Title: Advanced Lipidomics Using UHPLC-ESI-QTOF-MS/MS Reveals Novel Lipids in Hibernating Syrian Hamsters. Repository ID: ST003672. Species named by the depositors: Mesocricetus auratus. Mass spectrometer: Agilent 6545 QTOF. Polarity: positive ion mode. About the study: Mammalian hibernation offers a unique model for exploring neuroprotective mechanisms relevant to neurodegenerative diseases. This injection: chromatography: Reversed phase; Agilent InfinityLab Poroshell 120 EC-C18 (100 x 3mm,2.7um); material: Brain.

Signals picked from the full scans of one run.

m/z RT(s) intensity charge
327.301 227 8.3e2 -
497.423 227 5.8e2 -
381.310 227 5.2e2 -
101.107 227 4.4e2 -
389.396 227 4.3e2 -
230.247 227 3.8e2 -
515.406 227 3.7e2 -
408.368 227 1.3e3 -
888.520 229 4.8e2 -
178.123 229 4.6e2 -
794.533 229 4.0e2 -
678.470 230 9.7e2 -
848.560 230 7.0e2 1
780.538 230 6.2e2 -
388.318 230 4.4e2 -
572.453 230 4.5e2 -
489.369 230 4.1e2 -
151.096 230 6.5e2 -
833.533 230 3.8e2 -
477.405 231 1.7e3 1
401.342 231 1.1e3 -
419.352 231 1.1e3 -
441.334 231 8.6e2 -
521.417 231 5.2e2 -
772.543 231 4.2e2 -
428.378 231 3.9e2 -
310.310 231 1.1e3 -
532.368 231 4.3e2 -
615.486 231 3.8e2 -
762.526 231 3.7e2 -
350.302 231 3.7e2 -
399.324 233 1.2e3 -
828.535 233 1.1e3 1
549.426 233 7.0e2 -
539.405 233 5.3e2 -
760.511 233 5.3e2 -
672.524 233 5.0e2 -
854.551 233 4.6e2 -
415.320 233 4.2e2 -
907.572 233 4.0e2 -
100.076 233 3.8e2 -
391.349 234 6.2e2 -
370.386 234 3.9e2 -
388.394 235 1.3e3 -
394.352 235 1.3e3 -
226.180 235 1.3e3 -
810.577 235 1.2e3 -
198.185 235 7.6e2 -
250.178 235 6.4e2 -
427.387 235 5.0e2 -
594.412 235 4.3e2 -
846.546 236 1.1e3 1
175.147 236 7.2e2 -
426.372 236 4.7e2 -
882.514 236 3.9e2 -
882.616 238 9.1e2 1
429.372 238 6.8e2 -
840.557 238 4.5e2 -
786.527 238 1.3e3 1
872.560 238 7.7e2 1
571.462 238 6.8e2 -
615.487 238 5.3e2 -
182.164 238 5.2e2 -
364.342 238 4.9e2 -
520.333 238 4.9e2 -
587.461 238 4.3e2 -
632.443 238 3.7e2 -
587.426 240 1.8e3 1
866.621 240 1.5e3 1
814.556 240 1.5e3 -
164.128 240 6.7e2 -
778.520 240 5.0e2 -
410.323 240 5.0e2 -
546.401 240 4.7e2 -
817.576 240 4.6e2 -
837.606 240 4.5e2 -
739.544 240 4.2e2 -
796.539 240 4.2e2 -
865.523 240 3.8e2 -
475.338 241 1.1e3 -
811.580 241 7.4e2 -
386.378 241 7.4e2 -
812.506 241 4.9e2 -
287.207 241 4.5e2 -
529.422 241 3.8e2 -
341.315 243 1.6e3 -
553.421 243 1.3e3 -
589.452 243 1.1e3 -
890.572 243 7.7e2 1
405.368 243 5.1e2 -
812.541 244 1.2e3 1
545.415 244 4.3e2 -
888.559 245 7.3e2 1
850.535 245 3.8e2 -
455.335 247 1.2e3 -
377.328 247 5.5e2 -
702.536 247 4.3e2 -
568.190 247 1.1e3 -
594.413 247 7.7e2 -
832.534 247 6.9e2 -
578.417 247 5.8e2 -
412.389 247 4.9e2 -
796.529 247 4.7e2 -
823.553 247 4.4e2 -
777.542 247 3.9e2 -
396.348 247 3.9e2 -
380.337 248 7.4e2 -
463.316 248 3.9e2 -
864.523 249 6.6e2 -
579.434 249 6.1e2 -
871.552 249 5.2e2 -
354.336 249 4.4e2 -
814.523 249 9.0e2 1
760.512 249 7.4e2 -
630.413 249 7.0e2 -
167.154 249 4.4e2 -
776.539 249 4.0e2 -
798.525 249 4.0e2 -
510.355 250 1.3e3 -
846.514 250 8.7e2 1
848.528 250 7.9e2 1
728.486 250 7.3e2 1
778.522 250 5.0e2 -
164.929 250 3.9e2 -
870.547 250 6.9e2 -
555.402 250 5.4e2 -
816.536 250 5.3e2 -
834.544 250 4.6e2 -
435.380 250 4.3e2 -
384.295 250 4.3e2 -
870.510 250 4.1e2 -
340.393 251 1.1e3 -
569.415 251 6.0e2 -
543.436 251 4.9e2 -
654.577 251 4.4e2 -
854.517 251 4.0e2 -
459.344 252 1.2e3 -
783.663 252 1.0e3 -
739.605 252 7.7e2 -
172.115 252 6.0e2 -
410.324 252 5.8e2 -
282.279 252 5.1e2 -
341.397 252 4.4e2 -
737.530 252 4.2e2 -
131.162 252 3.7e2 -
355.367 252 3.7e2 -
385.343 252 1.4e3 -
359.316 252 1.2e3 -
608.428 252 1.2e3 -
558.352 252 5.8e2 -
182.165 252 4.6e2 -
538.144 253 9.0e2 1
552.367 253 5.6e2 -
559.431 253 4.8e2 -
552.402 253 9.5e2 -
382.441 253 8.2e2 -
475.388 253 7.3e2 -
653.473 253 6.9e2 -
393.297 253 6.2e2 -
828.503 255 6.4e2 -
658.510 255 5.9e2 -
571.431 255 5.7e2 -
751.524 255 5.0e2 -
427.388 255 4.0e2 -
287.208 255 3.8e2 -
585.478 255 3.8e2 -
385.379 255 9.9e2 -
686.439 255 7.0e2 -
140.126 255 4.8e2 -
284.331 257 1.4e3 -
669.576 257 5.5e2 -
876.591 257 5.2e2 -
578.418 257 4.8e2 -
603.458 257 4.4e2 -
443.345 257 3.9e2 -
547.432 257 1.6e3 -
369.384 257 1.2e3 -
573.411 257 6.9e2 -
753.525 257 4.5e2 -
425.327 257 4.0e2 -
845.565 257 3.8e2 -
372.347 258 1.7e3 1
456.368 258 1.4e3 -
511.360 258 1.2e3 -
810.526 258 9.1e2 1
515.406 258 8.5e2 -
479.334 258 7.1e2 -
397.271 259 1.8e3 1
739.605 259 1.4e3 -
735.524 259 7.2e2 1
457.285 259 6.4e2 -
314.305 259 5.2e2 -
827.555 259 4.3e2 -
214.253 259 4.1e2 -
848.559 259 4.1e2 -
805.542 260 1.3e3 -
637.476 260 1.1e3 -
832.564 260 7.4e2 -
777.542 260 6.5e2 1
425.368 260 5.5e2 -
279.159 260 5.3e2 -
105.029 260 4.9e2 -
803.553 260 3.7e2 -
472.410 262 1.2e3 -
761.545 262 9.9e2 -
437.352 262 9.7e2 -
874.578 262 7.8e2 -
725.566 262 6.5e2 -
670.573 262 5.1e2 -
762.539 262 4.9e2 -
601.473 262 4.7e2 -
797.550 262 4.6e2 -
564.359 262 4.4e2 -
415.274 262 4.4e2 -
758.542 262 4.1e2 -
701.562 262 4.1e2 -
688.518 262 3.7e2 -
383.331 263 1.3e3 -
429.289 263 9.2e2 -
650.546 263 9.0e2 -
846.595 263 8.2e2 1
875.582 263 7.2e2 -
745.584 263 6.9e2 -
727.580 263 6.9e2 -
848.608 263 6.8e2 -
817.573 263 6.1e2 -
541.452 263 5.9e2 -
685.570 263 5.7e2 -
594.436 263 5.1e2 -
770.534 263 5.1e2 -
864.607 263 4.9e2 -
723.549 263 4.6e2 -
559.432 263 4.5e2 -
785.586 263 4.2e2 -
363.310 263 4.0e2 -
459.394 265 1.5e3 -
429.370 265 1.0e3 -
529.422 265 8.5e2 -
761.580 265 8.5e2 -
711.587 265 7.2e2 -
541.420 265 6.0e2 -
558.425 265 4.6e2 -
686.567 265 4.2e2 -
640.535 265 3.9e2 -
164.927 265 3.9e2 -
439.297 266 1.3e3 -
668.560 266 5.6e2 -
709.572 267 5.8e2 -
741.559 267 4.3e2 -
377.329 267 3.9e2 -
812.506 267 3.7e2 -
856.565 269 8.6e2 1
543.437 269 8.1e2 1
743.569 269 6.8e2 -
188.968 269 5.5e2 -
663.454 269 5.2e2 -
399.318 269 4.3e2 -
450.341 270 1.2e3 -
836.599 270 1.1e3 1
385.378 270 8.7e2 -
860.665 270 3.8e2 -
358.368 270 3.7e2 -
786.527 271 1.4e3 -
852.596 271 9.0e2 1
759.531 271 6.3e2 -
822.594 271 5.9e2 -
104.992 271 4.9e2 -
801.542 271 4.6e2 -
825.547 271 3.7e2 -
413.265 272 6.9e2 -
804.537 272 5.9e2 -
833.535 272 5.3e2 -
846.593 272 5.2e2 -
816.639 272 4.3e2 -
370.386 272 4.2e2 -
472.410 273 1.6e3 -
814.523 273 9.8e2 1
821.605 273 4.6e2 -
552.483 273 4.2e2 -
567.436 274 8.1e2 -
858.584 275 9.6e2 1
770.530 275 8.2e2 1
457.379 275 7.2e2 -
760.516 275 6.0e2 -
842.585 275 5.5e2 1
441.333 276 1.7e3 -
772.613 276 6.8e2 -
418.368 276 5.0e2 -
825.568 276 4.4e2 -
148.953 276 4.0e2 -
603.451 276 1.6e3 1
766.556 276 1.1e3 -
442.337 276 9.8e2 -
557.447 276 4.9e2 -
309.227 276 4.3e2 -
840.536 276 4.3e2 -
794.517 276 3.9e2 -
840.571 276 6.8e2 1
393.296 276 6.4e2 -
824.518 276 6.2e2 -
811.584 276 4.4e2 -
287.207 276 4.1e2 -
763.558 278 1.8e3 -
838.519 278 5.5e2 -
816.537 278 9.6e2 -
198.993 278 4.0e2 -
782.540 278 4.0e2 -
273.185 278 4.0e2 -
420.319 278 3.7e2 -
188.968 278 5.3e2 -
826.523 278 4.5e2 -
236.127 278 4.3e2 -
463.317 278 4.2e2 -
728.586 280 6.5e2 1
739.542 280 4.6e2 -
800.544 280 4.5e2 -
689.494 280 3.8e2 -
403.359 280 1.4e3 -
461.410 280 1.1e3 1
820.531 280 5.8e2 -
629.471 280 5.1e2 -
370.432 280 5.0e2 -
817.540 280 4.9e2 1
163.968 280 4.4e2 -
642.210 281 1.6e3 -
505.386 281 1.0e3 1
683.236 281 6.6e2 -
798.529 282 5.6e2 1
738.528 282 5.4e2 -
776.506 282 5.1e2 -
732.545 282 3.8e2 -
523.400 283 1.2e3 -
684.560 283 6.9e2 -
497.425 283 4.7e2 -
478.372 283 4.4e2 -
787.532 284 7.4e2 -
756.554 285 8.7e2 1
796.511 285 6.6e2 -
731.507 285 5.2e2 -
441.333 286 1.2e3 -
443.347 286 8.4e2 -
640.535 286 7.6e2 1
812.540 286 5.0e2 -
723.549 286 4.4e2 -
704.520 288 1.2e3 1
182.165 288 4.8e2 -
327.201 288 4.8e2 -
419.352 288 4.8e2 -
178.124 288 5.5e2 -
820.542 288 3.8e2 -
367.335 288 1.8e3 1
575.502 288 1.0e3 -
385.346 288 1.0e3 -
804.582 288 4.1e2 -
612.163 290 1.4e3 1
477.368 290 1.0e3 -
802.524 290 8.1e2 -
782.559 290 4.4e2 -
596.510 291 8.7e2 -
805.570 291 6.7e2 -
783.570 291 6.5e2 1
730.535 291 5.9e2 -
601.517 291 5.8e2 -
112.095 291 4.7e2 -
874.580 291 4.4e2 -
685.569 291 4.2e2 -
789.574 293 1.7e3 -
401.342 293 1.3e3 -
703.491 293 1.2e3 1
705.538 293 4.3e2 -
298.346 293 4.0e2 -
555.401 294 1.3e3 -
781.557 294 1.0e3 -
415.321 294 8.3e2 -
838.556 294 7.0e2 -
797.548 294 5.8e2 -
420.318 294 5.0e2 -
433.332 294 4.3e2 -
778.502 294 4.1e2 -
110.096 297 1.1e3 -
552.485 297 9.3e2 1
729.502 297 6.5e2 1
529.421 297 4.2e2 -
732.550 297 3.9e2 -
819.592 297 1.8e3 -
787.558 297 1.0e3 1
105.029 297 5.2e2 -
880.566 297 4.9e2 -
850.521 297 4.7e2 -
557.446 297 4.4e2 -
717.510 298 6.3e2 -
1086.047 299 8.5e2 2
1130.009 299 4.4e2 2
564.358 299 3.8e2 -
1108.030 299 8.6e2 2
1097.038 299 8.4e2 2
796.513 299 7.7e2 -
1119.020 299 7.4e2 2
769.592 299 4.3e2 -
1141.001 299 4.0e2 -
